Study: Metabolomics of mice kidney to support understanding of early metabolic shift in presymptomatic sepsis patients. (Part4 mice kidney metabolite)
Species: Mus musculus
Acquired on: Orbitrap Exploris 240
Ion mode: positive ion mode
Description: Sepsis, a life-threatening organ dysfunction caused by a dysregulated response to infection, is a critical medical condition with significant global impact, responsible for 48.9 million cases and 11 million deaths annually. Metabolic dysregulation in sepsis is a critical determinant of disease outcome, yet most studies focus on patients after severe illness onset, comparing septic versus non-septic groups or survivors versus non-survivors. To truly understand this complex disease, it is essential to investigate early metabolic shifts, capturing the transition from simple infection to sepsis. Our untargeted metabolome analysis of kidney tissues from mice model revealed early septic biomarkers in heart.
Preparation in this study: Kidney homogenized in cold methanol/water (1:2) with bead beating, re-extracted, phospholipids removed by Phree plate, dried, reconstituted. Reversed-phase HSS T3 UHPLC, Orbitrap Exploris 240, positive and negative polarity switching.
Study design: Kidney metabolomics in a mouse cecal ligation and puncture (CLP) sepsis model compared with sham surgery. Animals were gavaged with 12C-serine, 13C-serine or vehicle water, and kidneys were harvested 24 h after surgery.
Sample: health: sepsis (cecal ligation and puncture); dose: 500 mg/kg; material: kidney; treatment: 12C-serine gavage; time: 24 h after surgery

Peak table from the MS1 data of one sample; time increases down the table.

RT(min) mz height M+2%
5.99 301.171 2.5e5 -
6.00 462.238 1.2e6 -
6.00 576.020 1.1e6 -
6.00 255.132 1.1e6 -
6.00 256.175 8.2e5 -
6.00 254.094 8.2e5 -
6.00 133.086 6.1e5 -
6.00 215.139 4.9e5 -
6.00 120.065 4.1e5 -
6.00 572.341 3.2e5 -
6.00 204.136 2.9e5 -
6.00 241.095 2.7e5 -
6.00 503.830 2.5e5 -
6.00 591.327 2.4e5 -
6.00 415.219 2.4e5 -
6.01 364.755 1.8e6 -
6.01 538.810 1.5e6 -
6.01 251.106 1.3e6 -
6.01 359.229 6.9e5 -
6.01 728.503 4.1e5 -
6.01 507.269 3.4e5 -
6.01 269.096 3.0e5 -
6.01 519.789 2.5e5 -
6.01 388.232 2.5e5 -
6.02 219.134 1.5e6 -
6.02 304.187 1.5e6 -
6.02 302.207 1.4e6 -
6.02 317.179 1.0e6 -
6.02 326.169 7.4e5 -
6.02 269.111 6.2e5 -
6.02 229.118 6.1e5 -
6.02 401.287 6.0e5 -
6.02 201.123 5.5e5 -
6.02 526.362 3.8e5 -
6.02 289.116 3.4e5 -
6.03 648.689 1.3e6 -
6.03 581.869 1.2e6 -
6.03 575.819 1.0e6 -
6.03 455.741 8.5e5 -
6.03 434.249 7.4e5 -
6.03 728.874 6.6e5 -
6.03 474.292 5.8e5 -
6.03 293.117 5.1e5 -
6.03 486.254 4.7e5 -
6.03 628.378 4.4e5 -
6.03 213.160 4.2e5 -
6.03 171.113 4.1e5 -
6.03 324.190 3.9e5 -
6.03 384.214 3.9e5 -
6.03 510.267 3.8e5 -
6.03 351.243 3.3e5 -
6.03 505.259 2.7e5 -
6.05 296.158 1.5e6 -
6.05 553.802 6.5e5 -
6.05 526.827 6.0e5 -
6.05 104.053 5.9e5 -
6.05 511.288 4.4e5 -
6.05 313.186 4.2e5 -
6.05 502.324 3.9e5 -
6.05 332.182 3.9e5 -
6.05 395.227 3.6e5 -
6.05 488.320 3.4e5 -
6.05 571.315 3.2e5 -
6.05 489.277 2.8e5 -
6.05 293.153 2.4e5 -
6.06 292.133 1.4e6 -
6.06 570.697 1.0e6 -
6.06 257.093 6.3e5 -
6.06 451.267 5.9e5 -
6.06 570.349 5.1e5 -
6.06 421.219 4.1e5 -
6.06 306.179 3.9e5 -
6.06 416.251 3.5e5 -
6.06 428.274 3.3e5 -
6.06 428.525 3.0e5 -
6.06 581.292 3.0e5 -
6.06 553.300 2.7e5 -
6.06 314.207 2.7e5 -
6.06 375.187 2.5e5 -
6.06 286.176 2.5e5 -
6.07 260.161 1.6e6 -
6.07 456.767 1.3e6 -
6.07 453.259 9.4e5 -
6.07 479.296 8.0e5 -
6.07 442.757 8.0e5 -
6.07 116.071 7.2e5 -
6.07 275.100 7.1e5 -
6.07 612.387 6.6e5 -
6.07 643.342 6.6e5 -
6.07 242.150 6.2e5 -
6.07 317.147 6.2e5 -
6.07 688.047 6.0e5 -
6.07 501.340 4.6e5 -
6.07 597.763 4.2e5 -
6.07 587.314 3.3e5 -
6.07 282.143 2.9e5 -
6.07 527.815 2.8e5 -
6.08 515.282 1.0e6 -
6.08 537.265 8.0e5 -
6.08 536.828 6.2e5 -
